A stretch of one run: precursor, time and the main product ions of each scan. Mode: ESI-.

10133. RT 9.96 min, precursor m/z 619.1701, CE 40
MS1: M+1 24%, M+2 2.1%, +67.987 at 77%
#m/z	Relative intensity
112.985	1.000
147.159	0.056
180.973	0.101
248.963	0.141
279.234	0.308
300.971	0.223
301.014	0.168
347.220	0.609
415.213	0.125
425.730	0.059

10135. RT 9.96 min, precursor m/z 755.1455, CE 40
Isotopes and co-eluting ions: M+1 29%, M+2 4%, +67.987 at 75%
#m/z	Relative intensity
70.919	0.184
78.958	0.408
79.069	0.164
112.985	0.825
118.050	0.150
152.997	0.510
248.964	0.170
255.235	0.233
279.233	1.000
280.239	0.288
287.998	0.199
300.980	0.546
347.231	0.214
596.035	0.189

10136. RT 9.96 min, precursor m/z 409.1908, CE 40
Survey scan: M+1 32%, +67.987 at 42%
#m/z	Relative intensity
78.958	0.071
90.971	0.023
118.965	0.082
146.962	0.025
152.995	0.165
160.976	0.128
279.232	0.045
300.970	0.019
301.014	0.019
359.156	0.028
361.170	0.050
379.181	0.041
381.196	0.045
409.190	1.000

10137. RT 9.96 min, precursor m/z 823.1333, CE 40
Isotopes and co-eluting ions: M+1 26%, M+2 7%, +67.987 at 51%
#m/z	Relative intensity
69.924	0.077
81.988	0.084
112.986	0.265
125.832	0.098
215.873	1.000
300.983	0.259
760.718	0.099

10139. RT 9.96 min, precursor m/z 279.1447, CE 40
#m/z	Relative intensity
279.142	0.009
279.166	0.007
279.183	0.021
279.200	0.032
279.233	1.000

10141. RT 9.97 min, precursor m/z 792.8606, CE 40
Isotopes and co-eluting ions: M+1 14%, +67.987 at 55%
#m/z	Relative intensity
81.996	0.061
214.141	0.092
214.162	1.000
218.794	0.061
278.185	0.064
300.966	0.116
301.007	0.197

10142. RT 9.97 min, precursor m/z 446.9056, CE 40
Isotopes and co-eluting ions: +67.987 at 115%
#m/z	Relative intensity
107.920	0.026
118.966	0.047
144.060	0.033
146.960	0.438
163.078	0.091
174.955	1.000
225.010	0.057
242.943	0.424
300.993	0.086
310.935	0.067
363.009	0.029

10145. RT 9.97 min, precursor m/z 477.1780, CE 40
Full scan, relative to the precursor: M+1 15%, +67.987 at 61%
#m/z	Relative intensity
78.958	0.043
118.965	0.111
146.960	0.228
152.997	0.052
160.978	0.100
174.955	0.344
279.236	0.025
300.971	0.051
301.012	0.077
307.104	0.024
351.796	0.026
361.178	0.034
381.200	0.056
409.191	1.000

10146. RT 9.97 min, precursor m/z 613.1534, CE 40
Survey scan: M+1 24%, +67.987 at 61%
#m/z	Relative intensity
65.973	0.157
123.104	0.229
158.942	0.181
174.957	0.425
218.989	0.168
300.982	1.000
351.345	0.202
390.422	0.185
409.198	0.663
497.557	0.229
577.700	0.185

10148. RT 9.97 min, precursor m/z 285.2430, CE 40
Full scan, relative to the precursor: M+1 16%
#m/z	Relative intensity
75.016	0.023
78.959	0.033
120.962	0.029
148.957	0.077
178.993	0.044
216.212	0.229
216.991	0.069
224.999	0.027
237.226	0.038
239.238	0.473
244.988	0.080
264.993	0.105
268.946	0.050
285.244	1.000

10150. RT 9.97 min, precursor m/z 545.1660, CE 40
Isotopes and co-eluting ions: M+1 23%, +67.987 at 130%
#m/z	Relative intensity
118.966	0.066
146.960	0.297
160.976	0.074
174.955	0.557
242.946	0.102
279.235	0.081
280.241	0.051
301.001	0.104
333.034	0.050
381.201	0.081
409.191	1.000
410.251	0.054
477.189	0.114

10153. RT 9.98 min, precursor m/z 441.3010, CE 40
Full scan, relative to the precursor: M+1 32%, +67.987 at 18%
#m/z	Relative intensity
135.046	0.024
136.052	0.116
149.061	0.028
150.069	0.034
151.076	0.237
163.041	0.035
164.049	0.032
165.056	0.028
177.055	0.040
178.063	0.070
179.071	0.062
213.884	0.132
300.981	0.037
441.301	1.000

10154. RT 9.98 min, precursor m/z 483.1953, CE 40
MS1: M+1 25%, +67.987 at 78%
#m/z	Relative intensity
78.958	0.045
112.984	0.828
152.995	0.107
180.972	0.064
227.036	0.020
255.233	0.373
279.201	0.023
279.233	0.794
300.969	0.045
301.013	0.048
347.175	0.026
347.220	1.000
415.216	0.033

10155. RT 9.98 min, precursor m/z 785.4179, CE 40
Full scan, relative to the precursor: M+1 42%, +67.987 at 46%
#m/z	Relative intensity
68.898	0.079
112.985	0.401
152.179	0.065
263.222	0.066
279.233	1.000
300.989	0.575
347.221	0.805
415.215	0.083
560.114	0.075
581.467	0.147
710.395	0.113
745.959	0.075

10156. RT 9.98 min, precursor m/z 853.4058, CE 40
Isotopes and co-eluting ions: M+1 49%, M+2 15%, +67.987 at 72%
#m/z	Relative intensity
60.955	0.131
68.947	0.132
79.072	0.123
112.986	0.403
279.237	0.598
300.983	1.000
308.229	0.140
347.225	0.580
511.236	0.149
528.947	0.153
531.166	0.152
710.396	0.218

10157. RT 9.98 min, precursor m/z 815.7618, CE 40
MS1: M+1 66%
#m/z	Relative intensity
59.013	0.130
64.078	0.038
80.964	0.068
139.084	0.040
255.275	0.041
279.233	1.000
300.995	0.377
360.420	0.052
392.141	0.043
434.104	0.042
443.351	0.044
463.149	0.044
710.662	0.115

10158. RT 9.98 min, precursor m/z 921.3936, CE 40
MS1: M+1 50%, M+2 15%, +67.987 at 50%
#m/z	Relative intensity
112.985	0.178
125.951	0.112
142.910	0.104
279.236	0.223
300.962	0.222
301.003	1.000
347.222	0.206
356.890	0.115
711.947	0.390

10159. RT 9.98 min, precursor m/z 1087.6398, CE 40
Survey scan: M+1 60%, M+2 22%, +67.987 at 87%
#m/z	Relative intensity
110.050	0.076
112.985	0.169
130.091	0.082
279.233	1.000
300.989	0.784
347.220	0.649
568.698	0.077
581.453	0.546
711.466	0.227
711.602	0.102
731.298	0.082
758.454	0.085

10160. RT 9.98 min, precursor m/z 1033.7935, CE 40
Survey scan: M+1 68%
#m/z	Relative intensity
96.875	0.037
128.987	0.029
150.114	0.034
255.237	0.166
279.233	1.000
300.988	0.438
618.641	0.043
712.816	0.083
909.085	0.041

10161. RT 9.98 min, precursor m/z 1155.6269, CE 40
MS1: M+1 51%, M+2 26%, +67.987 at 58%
#m/z	Relative intensity
112.985	0.213
279.233	1.000
283.825	0.136
300.987	0.667
301.048	0.190
347.222	0.678
401.317	0.136
415.211	0.137
570.478	0.128
581.462	0.236
679.393	0.146
712.792	0.197
717.446	0.247
1061.502	0.154

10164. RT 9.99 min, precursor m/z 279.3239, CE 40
#m/z	Relative intensity
261.225	1.000

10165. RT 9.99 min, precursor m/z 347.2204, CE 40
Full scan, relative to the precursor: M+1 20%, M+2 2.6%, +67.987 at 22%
#m/z	Relative intensity
279.233	1.000
347.220	0.576

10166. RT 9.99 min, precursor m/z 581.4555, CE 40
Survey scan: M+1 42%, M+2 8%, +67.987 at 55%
#m/z	Relative intensity
279.233	1.000
581.456	0.738

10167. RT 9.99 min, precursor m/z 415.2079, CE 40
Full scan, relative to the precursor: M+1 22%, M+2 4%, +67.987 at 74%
#m/z	Relative intensity
112.985	0.587
279.202	0.036
279.233	0.774
300.968	0.024
301.009	0.045
347.176	0.033
347.221	1.000

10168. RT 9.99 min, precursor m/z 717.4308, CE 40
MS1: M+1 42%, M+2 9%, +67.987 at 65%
#m/z	Relative intensity
78.958	0.031
112.984	0.183
135.153	0.029
150.846	0.037
222.765	0.030
255.236	0.037
279.233	0.883
300.990	0.302
347.220	1.000
405.419	0.034
415.219	0.033
581.455	0.257
710.311	0.074
710.433	0.035

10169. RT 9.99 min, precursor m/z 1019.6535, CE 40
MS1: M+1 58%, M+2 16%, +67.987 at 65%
#m/z	Relative intensity
112.985	0.092
214.867	0.448
279.233	1.000
300.976	0.063
347.220	0.625
402.474	0.037
415.211	0.044
581.456	0.611
600.039	0.040
649.451	0.086
938.473	0.050

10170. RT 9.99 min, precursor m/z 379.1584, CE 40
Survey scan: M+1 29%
#m/z	Relative intensity
99.925	0.570
100.932	0.074
115.920	0.257
116.927	0.753
118.966	0.025
146.960	0.311
174.955	0.706
242.943	0.139
290.989	0.023
300.977	0.035
335.337	0.029
365.223	0.047
375.130	0.027
379.158	1.000

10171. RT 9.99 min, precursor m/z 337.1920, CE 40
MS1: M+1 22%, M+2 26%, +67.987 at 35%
#m/z	Relative intensity
55.031	0.015
96.959	0.106
276.992	0.021
279.233	0.304
286.260	0.018
297.001	0.033
300.975	0.048
304.177	0.015
317.002	0.022
337.192	1.000

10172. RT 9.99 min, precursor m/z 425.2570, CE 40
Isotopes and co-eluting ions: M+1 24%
#m/z	Relative intensity
79.956	0.036
95.952	0.010
96.959	0.335
122.975	0.014
165.057	0.021
205.052	0.020
219.066	0.037
220.077	0.028
279.238	0.010
288.140	0.016
301.010	0.009
336.367	0.008
381.180	0.012
425.259	1.000

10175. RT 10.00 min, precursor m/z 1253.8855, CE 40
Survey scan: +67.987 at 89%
#m/z	Relative intensity
148.916	0.024
226.968	0.023
279.233	1.000
279.268	0.033
300.983	0.154
323.063	0.024
347.220	0.236
445.201	0.025
581.455	0.767
640.512	0.025
649.449	0.038
710.514	0.039
883.679	0.061

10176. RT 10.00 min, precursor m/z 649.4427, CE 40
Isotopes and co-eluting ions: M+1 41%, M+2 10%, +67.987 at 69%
#m/z	Relative intensity
148.187	0.026
159.037	0.023
279.233	1.000
279.978	0.023
300.975	0.160
301.017	0.063
347.177	0.038
347.220	0.957
374.262	0.027
443.905	0.026
495.459	0.029
581.455	0.478
630.928	0.028

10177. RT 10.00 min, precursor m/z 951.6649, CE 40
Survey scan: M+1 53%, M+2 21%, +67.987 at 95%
#m/z	Relative intensity
101.001	0.032
269.171	0.037
279.200	0.045
279.233	1.000
301.002	0.232
347.220	0.485
408.149	0.036
421.308	0.035
506.919	0.034
581.456	0.553
709.981	0.074
818.171	0.057
925.908	0.037

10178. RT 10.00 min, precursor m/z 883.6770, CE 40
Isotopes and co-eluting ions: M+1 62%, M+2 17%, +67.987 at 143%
#m/z	Relative intensity
73.920	0.043
279.233	1.000
300.988	0.406
581.455	0.873
709.853	0.103
731.839	0.064

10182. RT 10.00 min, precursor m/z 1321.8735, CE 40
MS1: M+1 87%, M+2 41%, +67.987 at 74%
#m/z	Relative intensity
279.233	1.000
300.967	0.119
301.009	0.185
347.221	0.341
376.013	0.045
581.455	0.470
649.442	0.074
710.318	0.109
883.676	0.061

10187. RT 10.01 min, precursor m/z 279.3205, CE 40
#m/z	Relative intensity
279.163	0.013
279.185	0.028
279.201	0.039
279.233	1.000

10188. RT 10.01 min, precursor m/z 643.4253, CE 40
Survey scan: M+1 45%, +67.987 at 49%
#m/z	Relative intensity
58.924	0.022
279.233	0.140
300.992	0.176
643.426	1.000

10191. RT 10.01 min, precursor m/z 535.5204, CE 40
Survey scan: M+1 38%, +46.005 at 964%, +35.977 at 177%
#m/z	Relative intensity
82.882	0.022
91.945	0.020
101.854	0.020
108.022	0.021
254.249	0.094
268.270	0.023
297.291	0.673
300.964	0.062
301.008	0.140
361.926	0.022
388.284	0.020
388.353	0.020
466.284	0.025
535.521	1.000

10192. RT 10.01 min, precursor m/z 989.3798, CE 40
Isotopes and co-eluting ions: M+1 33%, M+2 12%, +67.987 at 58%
#m/z	Relative intensity
88.491	0.053
146.802	0.049
152.711	0.048
164.408	0.048
213.304	1.000
213.329	0.210
300.990	0.347
682.449	0.058
746.547	0.058

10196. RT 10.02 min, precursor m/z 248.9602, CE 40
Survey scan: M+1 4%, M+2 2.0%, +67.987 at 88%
#m/z	Relative intensity
112.985	1.000
180.972	0.040

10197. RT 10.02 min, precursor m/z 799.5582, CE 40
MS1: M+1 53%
#m/z	Relative intensity
71.098	0.155
86.039	0.185
149.880	0.159
164.892	0.173
255.232	1.000
279.232	0.728
300.965	0.318
301.004	0.389
306.770	0.177
310.710	0.196
788.984	0.200

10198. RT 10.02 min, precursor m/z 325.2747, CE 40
#m/z	Relative intensity
57.034	0.055
183.014	0.070
237.224	0.031
255.233	0.353
279.201	0.042
279.233	1.000
300.961	0.037
301.003	0.112
307.267	0.020
325.275	0.710

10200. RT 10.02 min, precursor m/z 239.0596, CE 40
#m/z	Relative intensity
74.990	0.071
91.021	0.069
102.956	0.331
112.985	0.032
190.993	0.025
213.886	0.057
213.912	0.129
218.989	0.030
223.028	1.000

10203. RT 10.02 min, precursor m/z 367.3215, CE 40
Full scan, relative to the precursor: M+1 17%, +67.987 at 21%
#m/z	Relative intensity
59.013	0.076
84.950	0.015
158.866	0.019
176.013	0.017
241.180	0.023
299.259	0.150
301.001	0.169
346.995	0.027
349.311	0.063
367.322	1.000

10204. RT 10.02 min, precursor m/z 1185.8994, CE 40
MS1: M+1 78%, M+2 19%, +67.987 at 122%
#m/z	Relative intensity
209.836	0.054
258.707	0.050
279.233	0.881
300.992	0.587
301.027	0.068
581.455	1.000
648.153	0.055
712.981	0.178
787.735	0.058

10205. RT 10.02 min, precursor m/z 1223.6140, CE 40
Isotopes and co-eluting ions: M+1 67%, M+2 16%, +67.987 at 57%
#m/z	Relative intensity
96.088	0.167
279.234	1.000
300.930	0.309
300.991	0.930
301.048	0.188
347.220	0.531
432.392	0.180
581.455	0.301
657.100	0.158
713.051	0.289
846.355	0.197

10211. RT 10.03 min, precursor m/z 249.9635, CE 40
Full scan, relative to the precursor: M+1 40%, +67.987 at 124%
#m/z	Relative intensity
82.058	0.052
112.984	1.000
113.988	0.946

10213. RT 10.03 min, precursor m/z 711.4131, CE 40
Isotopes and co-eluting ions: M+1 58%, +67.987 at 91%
#m/z	Relative intensity
85.894	0.055
107.843	0.055
214.014	1.000
272.228	0.066
300.985	0.264
354.062	0.068
409.198	0.233
557.049	0.058
643.437	0.195
656.220	0.064
657.371	0.065
663.887	0.064

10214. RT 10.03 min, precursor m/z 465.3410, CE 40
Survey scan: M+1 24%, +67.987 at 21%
#m/z	Relative intensity
153.975	0.024
153.992	0.024
271.892	0.024
300.964	0.102
301.007	0.235
323.169	0.031
337.184	0.150
351.205	0.044
465.342	1.000

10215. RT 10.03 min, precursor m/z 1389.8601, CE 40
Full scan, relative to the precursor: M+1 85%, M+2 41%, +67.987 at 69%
#m/z	Relative intensity
112.983	0.146
252.856	0.114
279.233	0.956
300.995	1.000
347.221	0.413
581.456	0.365
606.840	0.140
709.678	0.158
709.814	0.256
944.956	0.160
1012.907	0.130
1013.149	0.160
1245.309	0.141

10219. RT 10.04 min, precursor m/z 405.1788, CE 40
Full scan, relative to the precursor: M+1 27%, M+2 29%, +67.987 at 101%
#m/z	Relative intensity
102.955	1.000
177.230	0.126
272.907	0.108
276.991	0.131
279.235	0.127
281.008	0.125
300.977	0.353
301.017	0.198
304.993	0.113
337.191	0.825

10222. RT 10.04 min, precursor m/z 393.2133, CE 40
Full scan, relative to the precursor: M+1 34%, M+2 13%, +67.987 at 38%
#m/z	Relative intensity
57.985	0.029
159.015	0.033
230.987	0.029
277.221	0.080
279.233	0.210
300.978	0.115
317.201	0.036
325.280	0.085
335.213	0.047
337.223	0.146
347.212	0.033
363.209	0.046
365.218	0.323
393.213	1.000

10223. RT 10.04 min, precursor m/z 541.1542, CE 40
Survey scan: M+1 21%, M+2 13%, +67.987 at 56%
#m/z	Relative intensity
58.022	0.080
69.962	0.084
74.037	0.076
102.956	1.000
158.984	0.092
174.214	0.083
255.236	0.134
256.240	0.325
279.235	0.109
300.971	0.151
301.011	0.147
337.198	0.255
436.906	0.081
481.314	0.498

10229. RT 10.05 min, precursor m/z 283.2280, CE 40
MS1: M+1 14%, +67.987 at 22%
#m/z	Relative intensity
57.011	0.034
116.996	0.038
166.993	0.040
194.988	0.052
214.995	0.071
216.990	0.088
223.001	0.048
232.985	0.040
238.151	0.039
242.990	0.048
262.995	0.071
266.967	0.058
283.232	1.000

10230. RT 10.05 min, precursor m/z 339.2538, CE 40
#m/z	Relative intensity
183.012	0.518
214.868	1.000
255.237	0.109
271.232	0.155
278.990	0.100
279.237	0.326
290.988	0.131
295.265	0.807
298.997	0.140
300.981	0.140
339.255	0.425

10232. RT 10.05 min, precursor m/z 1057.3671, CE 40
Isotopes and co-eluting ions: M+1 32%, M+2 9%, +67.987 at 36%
#m/z	Relative intensity
112.986	0.147
203.210	0.115
279.237	0.181
300.993	1.000
710.037	0.310
727.024	0.114

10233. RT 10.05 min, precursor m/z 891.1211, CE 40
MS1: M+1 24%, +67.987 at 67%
#m/z	Relative intensity
178.014	0.154
300.986	1.000
329.240	0.184
635.936	0.152
663.956	0.183
710.471	0.260
768.396	0.163

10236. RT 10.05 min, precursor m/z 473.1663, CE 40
#m/z	Relative intensity
102.956	1.000
243.810	0.135
279.234	0.218
292.123	0.151
300.990	0.960
337.196	0.502
445.006	0.171

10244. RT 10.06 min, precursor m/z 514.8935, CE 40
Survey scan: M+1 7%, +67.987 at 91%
#m/z	Relative intensity
118.966	0.036
130.965	0.028
146.960	0.453
174.955	1.000
203.231	0.026
242.943	0.458
300.976	0.174
301.018	0.063
310.898	0.048
310.928	0.141

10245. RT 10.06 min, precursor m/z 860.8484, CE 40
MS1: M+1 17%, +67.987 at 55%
#m/z	Relative intensity
147.181	0.210
300.967	0.608
301.010	1.000
308.874	0.224
388.952	0.258
437.311	0.244
677.171	0.250
710.319	0.385
710.439	0.440

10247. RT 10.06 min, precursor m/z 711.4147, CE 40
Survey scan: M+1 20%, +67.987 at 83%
#m/z	Relative intensity
62.095	0.105
94.117	0.120
301.003	1.000
342.836	0.125
409.190	0.138
458.454	0.116
643.423	0.154
646.326	0.147

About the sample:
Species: Triticum aestivum
Acquired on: Thermo Q Exactive HF-X Orbitrap
Strain: Zhengmai 7698
Method: negative polarity, C18
Extract: 80% methanol
Material: grain
Sample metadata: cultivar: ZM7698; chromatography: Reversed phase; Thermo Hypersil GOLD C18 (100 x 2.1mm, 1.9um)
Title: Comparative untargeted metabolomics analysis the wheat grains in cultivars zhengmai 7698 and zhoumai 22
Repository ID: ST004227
